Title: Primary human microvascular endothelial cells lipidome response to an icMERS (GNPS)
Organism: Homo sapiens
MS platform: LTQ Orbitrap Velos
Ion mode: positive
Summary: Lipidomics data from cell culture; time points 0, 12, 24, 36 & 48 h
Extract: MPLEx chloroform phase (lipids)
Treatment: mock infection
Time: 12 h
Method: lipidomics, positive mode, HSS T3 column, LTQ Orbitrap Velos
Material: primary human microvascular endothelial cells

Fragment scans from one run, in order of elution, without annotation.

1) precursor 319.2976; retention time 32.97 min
TOP [>60%]	301.322
MID [5-25%]	81.113, 123.161, 135.161, 175.188, 181.179, 221.254, 235.265, 249.257, 302.273

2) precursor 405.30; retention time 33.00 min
TOP [>60%]	387.281
HIGH [25-60%]	141.152, 247.098, 261.186, 275.089, 289.127
MID [5-25%]	99.078, 127.073, 149.075, 265.149

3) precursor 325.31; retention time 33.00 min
TOP [>60%]	325.305
HIGH [25-60%]	307.298
MID [5-25%]	95.085, 97.100, 109.101, 123.116, 149.132, 289.288
LOW [<5%]	111.116, 135.116

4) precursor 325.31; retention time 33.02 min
TOP [>60%]	307.258
HIGH [25-60%]	289.299
MID [5-25%]	111.138, 135.113, 137.109, 257.213, 269.209, 290.298, 293.313, 308.274

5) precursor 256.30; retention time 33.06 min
TOP [>60%]	221.210, 239.212
HIGH [25-60%]	203.228
MID [5-25%]	143.165, 238.294
LOW [<5%]	137.157, 165.197, 196.217, 200.188, 201.216

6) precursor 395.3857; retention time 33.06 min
TOP [>60%]	97.100, 109.101, 111.116, 123.116, 151.147
HIGH [25-60%]	95.085, 137.132, 149.132, 165.163, 395.384

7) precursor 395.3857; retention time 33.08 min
TOP [>60%]	377.375
HIGH [25-60%]	151.169
MID [5-25%]	109.092, 111.140, 137.127, 191.224, 193.173, 335.334, 339.290, 351.392

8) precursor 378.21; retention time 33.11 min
TOP [>60%]	109.100, 138.135, 360.321, 360.367
HIGH [25-60%]	115.106, 115.978, 204.077, 286.223, 299.963

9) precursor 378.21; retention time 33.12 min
TOP [>60%]	360.334
HIGH [25-60%]	115.122, 361.237
MID [5-25%]	97.109, 101.134, 113.120, 123.045, 321.370, 327.291, 342.241

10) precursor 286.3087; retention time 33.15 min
TOP [>60%]	286.310
MID [5-25%]	268.278, 269.319
LOW [<5%]	193.200, 216.134, 224.172, 226.238, 230.116, 251.246, 259.030

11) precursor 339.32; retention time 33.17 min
TOP [>60%]	321.361
MID [5-25%]	123.158, 227.248, 265.304, 322.320
LOW [<5%]	139.167, 163.191, 211.217, 255.223, 283.243

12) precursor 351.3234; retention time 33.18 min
TOP [>60%]	95.085, 109.100, 123.116, 137.132, 183.137, 333.313, 351.323
HIGH [25-60%]	97.100, 111.116, 151.147

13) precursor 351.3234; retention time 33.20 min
TOP [>60%]	333.339
MID [5-25%]	165.159, 207.197, 221.253, 239.181, 253.192, 267.221, 281.239, 305.353, 315.304

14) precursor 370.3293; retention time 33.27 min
TOP [>60%]	352.349
MID [5-25%]	324.354, 328.331, 334.321, 335.326, 340.344, 353.288
LOW [<5%]	97.077, 109.086, 123.161

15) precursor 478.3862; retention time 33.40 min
TOP [>60%]	460.472, 461.355
MID [5-25%]	391.268, 420.464, 423.388, 433.460, 443.442, 459.521
LOW [<5%]	364.291, 404.790

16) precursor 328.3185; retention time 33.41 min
TOP [>60%]	328.319
HIGH [25-60%]	298.309
LOW [<5%]	97.100, 280.298, 284.329, 285.296, 310.308, 311.293

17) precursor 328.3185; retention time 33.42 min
TOP [>60%]	298.311, 311.300
HIGH [25-60%]	310.316
MID [5-25%]	251.005, 253.098, 299.290
LOW [<5%]	272.311, 292.325, 300.374

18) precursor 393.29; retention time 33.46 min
TOP [>60%]	281.130, 375.327, 376.327
HIGH [25-60%]	148.992, 150.023, 151.023, 280.157, 335.327
MID [5-25%]	113.058, 357.420

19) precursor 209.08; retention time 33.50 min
TOP [>60%]	149.003, 191.060
HIGH [25-60%]	167.044
MID [5-25%]	139.149, 182.203
LOW [<5%]	151.151, 163.176

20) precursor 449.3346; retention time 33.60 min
TOP [>60%]	431.416
MID [5-25%]	165.209, 375.300, 389.317, 391.386, 393.290, 413.486, 432.411
LOW [<5%]	193.204, 403.481

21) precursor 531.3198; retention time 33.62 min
TOP [>60%]	419.196
HIGH [25-60%]	292.201, 363.163
MID [5-25%]	213.030, 293.204, 307.108, 475.258, 512.418
LOW [<5%]	513.421, 516.399

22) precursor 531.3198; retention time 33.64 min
TOP [>60%]	475.254
MID [5-25%]	419.268, 513.465
LOW [<5%]	475.914

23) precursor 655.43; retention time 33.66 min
TOP [>60%]	638.379
HIGH [25-60%]	637.673
MID [5-25%]	255.230, 367.382, 543.438, 581.599, 595.683, 597.596, 599.313, 619.594

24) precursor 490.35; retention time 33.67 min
TOP [>60%]	113.058, 123.079, 287.165, 378.299
HIGH [25-60%]	150.900, 207.842, 308.292, 410.683

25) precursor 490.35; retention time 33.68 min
TOP [>60%]	473.297
HIGH [25-60%]	472.447
MID [5-25%]	151.161, 273.205, 329.205, 455.207
LOW [<5%]	378.341, 379.393, 432.478, 434.375

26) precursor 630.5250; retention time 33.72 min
TOP [>60%]	518.409
MID [5-25%]	431.376, 475.439, 476.394, 517.433, 519.379
LOW [<5%]	363.271, 432.354, 543.483, 544.443

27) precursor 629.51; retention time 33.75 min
TOP [>60%]	629.519
HIGH [25-60%]	431.335, 517.395
MID [5-25%]	475.397, 543.459
LOW [<5%]	363.272, 461.332, 487.397, 500.404, 614.496

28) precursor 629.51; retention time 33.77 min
TOP [>60%]	517.436
HIGH [25-60%]	518.414
MID [5-25%]	341.313, 431.345, 461.397, 475.376, 476.410, 487.425, 543.476
LOW [<5%]	612.485

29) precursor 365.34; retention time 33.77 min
TOP [>60%]	365.339
HIGH [25-60%]	123.116
MID [5-25%]	95.085, 109.101, 111.116, 113.059, 137.132, 151.147, 155.106, 347.328

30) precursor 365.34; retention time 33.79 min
TOP [>60%]	347.353
MID [5-25%]	137.126, 211.260, 225.199, 239.172, 253.320, 267.254, 281.275, 309.371, 329.321

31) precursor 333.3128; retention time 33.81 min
TOP [>60%]	315.281
MID [5-25%]	123.159, 193.225, 207.199, 221.203, 231.281, 235.295, 249.277, 263.224, 277.271

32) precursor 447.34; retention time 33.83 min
TOP [>60%]	289.098, 429.363
HIGH [25-60%]	141.119
MID [5-25%]	85.104, 305.200, 307.168, 389.323, 391.159, 430.259, 431.095

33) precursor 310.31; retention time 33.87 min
TOP [>60%]	212.247, 226.214, 240.224, 254.278
HIGH [25-60%]	184.165, 292.235
MID [5-25%]	97.090, 170.197, 275.324, 293.222

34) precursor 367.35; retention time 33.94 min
TOP [>60%]	349.305
HIGH [25-60%]	331.342
MID [5-25%]	111.135, 123.074, 137.108, 283.189, 309.256, 311.184, 339.288, 350.234

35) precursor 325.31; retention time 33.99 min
TOP [>60%]	307.298
HIGH [25-60%]	95.085
MID [5-25%]	97.100, 109.100, 121.101, 123.116, 135.080, 135.116, 149.132, 289.287

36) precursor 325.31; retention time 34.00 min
TOP [>60%]	307.260
HIGH [25-60%]	289.288
MID [5-25%]	69.102, 135.098, 137.090, 269.233, 280.202, 283.341, 293.330, 308.311

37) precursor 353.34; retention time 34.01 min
TOP [>60%]	353.337
HIGH [25-60%]	109.101, 123.116, 149.132
MID [5-25%]	97.100, 111.116, 125.095, 151.147, 191.179, 335.330

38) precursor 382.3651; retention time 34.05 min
TOP [>60%]	354.371
HIGH [25-60%]	323.329
MID [5-25%]	95.085, 109.100, 282.314, 322.345, 336.361
LOW [<5%]	97.100, 116.070, 364.350

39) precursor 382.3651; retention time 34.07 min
TOP [>60%]	354.385
HIGH [25-60%]	364.376
LOW [<5%]	322.375, 324.392, 340.352

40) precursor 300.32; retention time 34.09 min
TOP [>60%]	282.325, 283.233
MID [5-25%]	121.041, 238.277, 241.107, 244.160, 245.257, 258.232, 265.295, 272.254

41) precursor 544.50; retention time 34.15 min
TOP [>60%]	432.371
HIGH [25-60%]	405.378
MID [5-25%]	406.451, 431.520, 433.435, 488.343, 489.305, 501.475, 526.415, 527.430

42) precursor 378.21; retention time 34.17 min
TOP [>60%]	123.116, 360.325
HIGH [25-60%]	99.044, 145.072, 165.085, 273.226, 333.754, 347.718

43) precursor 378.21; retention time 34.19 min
TOP [>60%]	360.392
HIGH [25-60%]	361.373
MID [5-25%]	99.076, 111.129, 115.122, 141.100, 220.263, 304.322, 315.168, 322.218

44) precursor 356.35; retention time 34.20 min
TOP [>60%]	338.341
HIGH [25-60%]	184.205, 212.236, 310.345
MID [5-25%]	156.174, 240.267, 296.330, 314.340, 326.340, 339.324

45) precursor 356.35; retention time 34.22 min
TOP [>60%]	338.381
MID [5-25%]	270.327, 295.280, 296.370, 300.268, 310.343, 314.271, 328.305
LOW [<5%]	282.031, 326.386

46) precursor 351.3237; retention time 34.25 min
TOP [>60%]	95.085, 109.101, 123.116, 137.132, 183.137, 333.313, 351.321
HIGH [25-60%]	97.100, 151.147, 165.163

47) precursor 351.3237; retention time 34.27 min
TOP [>60%]	333.316
MID [5-25%]	207.182, 221.178, 225.165, 239.166, 253.220, 267.239, 281.263, 305.319, 315.320

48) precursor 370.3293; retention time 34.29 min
TOP [>60%]	352.377
MID [5-25%]	323.365, 328.341, 334.352, 335.417, 353.379
LOW [<5%]	97.108, 123.100

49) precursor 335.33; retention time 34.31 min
TOP [>60%]	335.331
MID [5-25%]	95.085, 109.100, 111.116, 123.116, 149.132, 167.142, 191.179, 317.319
LOW [<5%]	125.095

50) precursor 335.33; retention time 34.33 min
TOP [>60%]	317.360
MID [5-25%]	95.112, 109.104, 111.105, 125.125, 137.127, 151.156, 167.190, 177.204, 191.204

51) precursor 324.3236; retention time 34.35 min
TOP [>60%]	279.120, 289.270, 307.299
HIGH [25-60%]	306.367
MID [5-25%]	111.142, 212.248, 226.270, 240.220, 254.290, 268.298

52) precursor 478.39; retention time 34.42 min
TOP [>60%]	460.398, 461.319
HIGH [25-60%]	300.327
MID [5-25%]	123.108, 391.345, 433.361, 443.362
LOW [<5%]	367.295, 415.314, 419.339

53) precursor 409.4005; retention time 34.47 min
TOP [>60%]	391.376
HIGH [25-60%]	409.401
MID [5-25%]	123.129, 125.164, 137.112, 151.118, 349.412, 353.254, 373.456, 392.363

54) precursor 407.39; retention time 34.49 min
TOP [>60%]	389.339
HIGH [25-60%]	295.102
MID [5-25%]	109.089, 123.122, 151.121, 277.082, 349.310, 351.273, 371.324, 390.352

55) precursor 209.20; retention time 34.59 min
TOP [>60%]	149.064, 167.008, 191.121
LOW [<5%]	121.047, 125.118, 147.136, 181.193

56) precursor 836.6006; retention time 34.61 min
TOP [>60%]	227.158, 651.605
MID [5-25%]	819.668
LOW [<5%]	487.411, 749.629, 777.635, 818.865

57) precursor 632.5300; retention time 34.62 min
TOP [>60%]	632.531
MID [5-25%]	477.405, 519.403, 520.406
LOW [<5%]	432.337, 433.341, 434.344, 476.400, 478.408, 518.401

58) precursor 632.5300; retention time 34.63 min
TOP [>60%]	519.455, 520.422
MID [5-25%]	433.426, 476.489, 477.477, 518.395, 521.420, 546.558, 614.585, 615.518

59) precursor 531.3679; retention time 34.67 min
TOP [>60%]	475.181
HIGH [25-60%]	513.351
MID [5-25%]	419.228, 486.350, 514.395
LOW [<5%]	457.466, 473.424, 476.012, 489.367, 496.496

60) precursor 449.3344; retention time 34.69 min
TOP [>60%]	431.389
MID [5-25%]	123.101, 371.302, 389.420, 391.344, 413.479, 432.373
LOW [<5%]	193.212, 375.450, 393.192
